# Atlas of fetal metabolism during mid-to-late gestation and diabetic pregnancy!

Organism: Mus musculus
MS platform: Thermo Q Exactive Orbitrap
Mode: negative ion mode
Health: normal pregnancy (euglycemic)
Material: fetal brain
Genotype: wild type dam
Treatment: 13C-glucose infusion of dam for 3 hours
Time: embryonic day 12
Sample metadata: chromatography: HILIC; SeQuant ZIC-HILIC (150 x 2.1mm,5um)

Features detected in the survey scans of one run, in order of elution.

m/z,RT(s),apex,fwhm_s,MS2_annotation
329.1106,475,2.2e6,21,
122.9837,475,1.5e6,24,
78.9575,475,1.3e6,24,
427.1234,475,9.5e5,18,
331.1174,475,8.6e5,18,
152.0102,475,7.5e5,24,
280.0346,475,6.9e5,18,
225.0633,475,6.7e5,24,
145.9966,475,5.5e5,12,
168.0416,475,4.9e5,24,
365.1232,475,4.4e5,18,
146.0503,475,4.1e5,21,
200.0679,475,4.0e5,24,
95.9602,475,3.0e5,24,
168.0264,475,2.6e5,30,
228.0630,475,2.5e5,21,
110.9837,478,5.9e5,24,
146.0241,478,5.7e5,21,
156.0286,478,2.3e5,25,
74.0232,481,5.6e5,21,
115.0021,481,5.4e5,18,
88.0389,481,5.1e5,22,
174.0636,481,4.2e5,25,
174.0993,481,3.3e5,15,
87.0072,481,3.0e5,18,
173.9773,481,2.7e5,18,
174.0393,484,4.8e7,22,
160.0600,484,2.2e6,19,
130.0494,484,8.4e5,22,
114.0181,484,4.4e5,22,
178.0529,484,2.5e5,22,
132.0287,487,2.4e7,22,
133.0320,487,6.0e6,22,
134.0354,487,5.3e6,22,
135.0387,487,1.5e6,22,
166.0278,487,3.6e5,19,
315.0948,487,3.5e5,22,
174.0663,487,3.0e5,13,
134.0456,490,9.0e5,25,
300.0478,490,3.7e5,22,
173.9793,490,2.9e5,12,
366.0663,494,3.0e5,19,
191.0183,497,1.2e7,31,
147.0284,497,7.4e6,35,
129.0178,497,4.8e6,34,
171.0049,497,1.5e6,19,
487.0979,497,6.2e5,19,
87.0072,497,5.9e5,28,
111.0072,497,5.1e5,31,
165.0389,497,3.5e5,47,
85.0280,497,2.5e5,38,
274.1036,497,2.4e5,19,
209.0291,500,5.3e6,28,
94.9791,500,2.0e6,75,
363.0321,500,4.3e5,16,
429.0563,500,3.4e5,19,
401.0556,503,2.5e6,19,
419.0663,503,1.8e6,19,
383.0453,503,1.4e6,19,
381.0426,503,3.3e5,16,
421.0626,506,2.2e6,16,
117.0177,506,1.0e6,13,
632.0977,506,5.8e5,16,
232.0092,506,4.2e5,22,
323.0272,506,3.9e5,22,
84.0076,506,2.8e5,540,
210.0597,506,2.4e5,22,
210.0273,509,2.8e7,19,
606.0719,509,7.3e6,19,
78.9575,509,2.6e6,41,
192.0166,509,2.2e6,19,
298.0227,509,1.9e6,29,
316.0330,509,1.7e6,25,
302.5324,509,1.4e6,19,
166.0131,509,7.4e5,22,
120.9792,509,4.9e5,19,
130.0606,509,4.2e5,16,
612.0918,509,3.0e5,19,
211.0244,509,2.4e5,19,
611.0882,509,2.4e5,19,
117.0178,513,2.1e6,16,
118.0211,513,4.4e5,19,
119.0244,513,4.0e5,13,
148.0316,513,3.8e5,41,
562.0811,513,2.6e5,16,
140.0102,516,1.7e7,10,
426.0206,516,3.0e6,19,
351.0462,516,8.6e5,16,
112.0500,516,5.2e5,51,
112.0388,516,3.4e5,28,
190.0165,516,2.8e5,25,
243.0264,516,2.8e5,19,
149.0350,516,2.4e5,22,
492.0646,519,3.3e5,16,
139.9911,519,2.6e5,13,
140.0531,519,2.3e5,13,
140.0102,522,3.3e7,16,
281.0298,522,3.5e6,16,
239.0332,522,3.8e5,19,
145.0127,525,7.0e6,16,
147.0195,525,2.4e6,16,
146.0160,525,1.7e6,16,
101.0228,525,1.6e6,19,
102.0262,525,6.2e5,16,
148.0227,525,5.4e5,16,
303.0117,525,3.2e5,16,
422.0485,525,2.8e5,16,
103.0295,525,2.6e5,19,
193.0339,528,2.5e5,22,
161.0075,528,2.5e5,19,
237.9876,532,1.9e6,19,
333.0580,532,9.5e5,16,
288.9957,535,3.2e5,19,
335.9644,535,3.2e5,16,
103.0021,535,2.7e5,22,
307.0061,538,3.3e5,22,
117.0087,538,3.2e5,9,
133.0283,538,2.8e5,22,
133.0126,541,4.6e7,10,
96.9680,541,1.5e7,19,
194.9451,541,1.1e7,19,
292.9225,541,4.7e6,19,
176.9345,541,2.5e6,22,
277.0326,541,7.7e5,26,
254.9123,541,6.8e5,29,
174.9455,541,2.6e5,41,
179.0547,544,8.3e6,23,
445.0513,544,1.8e6,19,
390.8989,544,5.3e5,19,
321.0619,544,5.0e5,16,
238.9758,544,4.4e5,16,
334.8783,544,4.0e5,23,
133.0126,548,6.9e7,16,
134.0160,548,2.0e7,22,
135.0193,548,1.7e7,22,
115.0022,548,5.2e6,22,
136.0227,548,5.0e6,22,
116.0055,548,1.1e6,22,
117.0088,548,8.8e5,19,
275.0208,548,7.2e5,13,
230.9900,548,6.8e5,26,
276.0239,548,4.3e5,13,
71.0123,548,3.3e5,22,
259.0215,548,2.8e5,29,
133.0286,551,7.7e5,16,
266.9667,551,6.0e5,13,
132.9725,551,5.6e5,22,
132.9973,551,5.5e5,22,
314.9042,551,3.7e5,29,
412.8807,551,3.6e5,26,
132.9934,551,2.5e5,19,
189.0502,551,2.5e5,22,
269.9768,551,2.5e5,16,
168.9892,554,1.7e6,19,
165.0178,554,7.4e5,26,
171.9993,554,6.9e5,19,
216.9271,554,3.0e5,32,
377.0113,557,7.0e5,16,
304.9903,557,2.9e5,22,
380.0213,557,2.8e5,19,
349.0203,557,2.6e5,19,
96.9681,560,9.0e6,32,
314.0177,560,2.9e6,35,
423.0207,560,4.8e5,16,
365.9887,560,2.4e5,22,
207.0134,564,6.3e6,35,
94.9791,564,1.7e6,128,
415.0350,564,3.0e5,22,
404.0124,567,3.5e6,19,
565.0453,567,1.6e6,19,
571.0654,567,8.6e5,22,
567.0519,567,5.5e5,22,
568.0554,567,5.5e5,19,
152.9847,567,4.1e5,22,
570.0621,567,3.0e5,19,
195.9908,570,6.6e6,19,
124.0058,570,1.7e6,19,
152.0007,570,1.1e6,19,
603.9633,573,3.4e5,25,
505.9862,576,1.5e7,22,
135.0283,576,9.8e6,38,
527.9552,576,4.2e6,22,
263.4745,576,2.6e6,22,
426.0208,576,1.4e6,22,
402.9934,576,1.1e6,22,
511.0029,576,5.6e5,22,
516.9708,576,3.9e5,19,
264.4725,576,3.0e5,22,
252.4897,576,2.8e5,19,
241.0585,579,7.4e5,32,
175.0346,579,5.0e5,19,
259.0216,582,5.6e5,19,
303.0824,595,4.1e6,22,
401.0590,595,1.5e6,16,
285.0719,595,5.7e5,19,
184.9841,595,3.2e5,26,
146.0443,598,3.0e5,16,
190.0344,598,3.0e5,16,
402.0094,598,2.4e5,23,
611.1423,608,1.2e7,16,
305.0677,608,3.1e6,16,
88.9865,608,1.2e6,10,
209.0290,608,5.8e5,29,
633.1249,608,5.5e5,23,
709.1163,608,3.2e5,29,
236.0223,608,2.7e5,16,
88.9865,615,3.3e6,20,
535.0822,615,4.6e5,19,
353.0032,615,3.7e5,19,
210.9710,615,3.3e5,16,
96.9586,618,1.5e6,9,
261.0720,618,2.6e5,16,
288.9487,618,2.5e5,20,
166.9737,621,2.6e5,17,
96.9681,624,1.1e6,20,
138.9691,624,8.5e5,17,
270.9245,624,4.1e5,17,
264.9417,624,3.8e5,17,
194.9353,624,3.4e5,20,
194.9261,628,1.1e7,14,
96.9586,628,8.4e6,17,
196.9219,628,9.1e5,14,
174.9360,628,5.7e5,17,
216.9082,628,5.0e5,17,
98.9544,628,4.5e5,17,
118.9405,628,2.9e5,20,
288.9862,635,5.2e5,17,
482.9594,638,3.7e6,24,
504.9279,638,9.4e5,24,
251.9608,638,7.5e5,24,
442.0154,638,3.8e5,24,
485.9692,638,3.4e5,24,
487.9761,638,3.2e5,24,
402.9934,638,2.4e5,24,
173.0077,642,2.5e6,20,
129.0178,642,8.2e5,20,
175.0145,642,7.9e5,20,
174.0111,642,6.9e5,20,
294.9923,642,5.0e5,27,
130.0211,642,3.0e5,20,
372.9691,642,2.7e5,23,
176.0179,642,2.4e5,20,
191.0183,645,2.5e7,34,
193.0250,645,7.2e6,34,
192.0217,645,6.2e6,34,
194.0284,645,2.2e6,34,
195.0319,645,9.6e5,30,
111.0072,645,7.9e5,27,
112.0106,645,2.6e5,30,
481.9754,658,8.8e5,24,
251.4688,658,3.5e5,27,
304.0776,665,7.7e5,21,
117.0178,676,3.4e5,21,
94.9791,679,1.7e6,24,
240.8698,682,2.5e5,24,
338.9875,690,2.7e5,21,
579.0250,693,3.2e5,18,
129.0178,697,2.9e5,21,
521.9814,700,5.1e5,28,
543.9492,700,2.8e5,28,
194.9046,714,2.9e6,48,
116.9271,714,2.7e6,45,
166.0529,714,1.0e6,534,
272.8824,714,4.8e5,45,
195.9045,714,4.5e5,48,
117.9272,714,2.7e5,45,
94.9791,735,1.7e6,78,
172.9566,735,8.2e5,45,
319.0623,738,3.9e5,14,
145.0968,741,3.9e6,17,
342.0429,748,1.2e6,26,C11H13NNaO10-
192.0217,748,5.1e5,26,
193.0252,748,5.1e5,26,
75.0073,748,2.7e5,84,
364.0249,748,2.4e5,29,
320.0612,751,3.0e7,20,
302.0507,751,5.9e6,20,
159.5261,751,1.7e6,20,
240.0504,751,5.9e5,20,
641.1297,751,4.4e5,13,
663.1127,751,3.9e5,16,
216.0501,751,3.2e5,20,
419.9862,751,2.5e5,20,
424.0346,751,2.3e5,20,
173.1030,781,4.5e6,27,
172.9566,781,1.2e6,239,
195.0850,781,5.7e5,31,
131.0811,781,3.1e5,27,
94.9791,788,1.7e6,68,
187.1187,815,4.5e5,27,
94.9915,829,2.6e5,17,
238.8908,833,7.7e5,28,
94.9915,854,2.9e5,25,
318.8569,857,5.3e5,25,
94.9792,886,1.6e6,32,
100.9841,886,4.3e5,397,
75.0073,907,2.5e5,206,
94.9915,917,4.4e5,67,
94.9915,952,5.1e5,28,
94.9915,966,5.4e5,14,
116.9270,966,3.4e5,128,
250.9468,986,2.6e5,217,
328.9239,986,2.4e5,213,
172.9689,997,2.3e5,227,
94.9915,1025,6.0e5,148,
100.9841,1066,1.5e6,35,
100.9841,1077,5.7e6,10,
144.9740,1077,7.6e5,14,
612.7940,1094,7.3e5,30,
824.7224,1094,6.2e5,27,
506.8299,1094,4.9e5,37,
718.7582,1094,4.6e5,27,
665.7761,1094,3.2e5,27,
559.8118,1094,3.0e5,27,
930.6865,1094,2.8e5,30,
579.8076,1094,2.7e5,27,
100.9948,1094,2.4e5,17,
100.9840,1097,1.9e7,31,
140.9765,1097,5.4e6,27,
144.9739,1097,3.2e6,41,
400.8663,1097,2.6e6,34,
334.8949,1097,2.5e6,27,
312.9131,1097,1.1e6,24,
367.8805,1097,9.4e5,30,
347.8844,1097,9.2e5,30,
440.8587,1097,6.3e5,34,
96.9867,1097,3.7e5,27,
122.9516,1097,2.5e5,20,
277.9236,1097,2.4e5,24,
122.9660,1100,1.8e7,27,
188.9379,1100,1.3e7,24,
228.9307,1100,9.0e6,24,
166.9559,1100,7.1e6,27,
184.9664,1100,6.2e6,27,
206.9486,1100,4.3e6,24,
162.9586,1100,4.1e6,24,
294.9025,1100,3.5e6,24,
272.9208,1100,9.4e5,24,
171.9589,1100,8.7e5,24,
80.0102,1100,5.1e5,34,
145.9819,1100,4.7e5,27,
100.0000,1100,2.6e5,31,
101.0114,1104,2.3e5,17,
408.8534,1107,2.8e5,14,
355.8716,1107,2.5e5,14,
310.8765,1111,8.3e5,17,
416.8403,1111,6.6e5,14,
350.8687,1111,5.1e5,17,
244.9047,1114,1.5e6,20,
432.8141,1114,4.0e5,14,
288.8947,1114,2.8e5,20,
204.9120,1118,4.1e6,24,
326.8503,1118,5.6e5,20,
366.8426,1118,3.2e5,17,
448.7880,1118,3.0e5,14,
304.8685,1121,3.9e5,31,
382.8166,1121,2.3e5,24,
200.9405,1124,1.6e6,37,
260.8788,1124,1.2e6,31,
156.9505,1124,9.9e5,37,
72.9682,1128,7.0e6,31,
138.9399,1128,6.6e6,34,
154.9140,1128,5.4e6,14,
182.9300,1128,3.9e6,37,
342.8240,1128,5.9e5,31,
238.8966,1128,2.4e5,27,
220.8860,1131,6.8e6,27,
276.8526,1131,1.5e6,24,
320.8422,1131,1.1e6,24,
358.7981,1131,7.6e5,27,
282.8866,1131,4.8e5,27,
420.7983,1131,4.4e5,24,
116.9442,1131,2.9e5,24,
116.9580,1135,2.7e7,31,
160.9479,1135,1.1e7,38,
198.9039,1135,8.2e6,27,
236.8601,1135,6.9e6,27,
72.9682,1135,6.8e6,48,
139.9739,1135,2.3e6,34,
95.9842,1135,2.0e6,34,
216.9146,1135,1.5e6,27,
336.8162,1135,1.4e6,24,
298.8604,1135,1.1e6,27,
260.9047,1135,9.8e5,27,
292.8267,1135,7.0e5,24,
254.8707,1135,5.4e5,27,
74.9663,1135,5.0e5,38,
172.9245,1135,4.7e5,31,
436.7720,1135,4.3e5,24,
374.7718,1135,3.2e5,24,
398.8162,1135,2.9e5,24,
116.9716,1141,2.7e5,38,
116.9911,1141,2.5e5,27,
94.9915,1173,5.9e5,62,
94.9791,1189,1.5e6,59,
100.9841,1196,5.8e5,212,
204.9120,1203,2.9e5,42,
94.9915,1210,6.7e5,38,
94.9791,1280,1.3e6,38,
94.9915,1301,7.2e5,163,
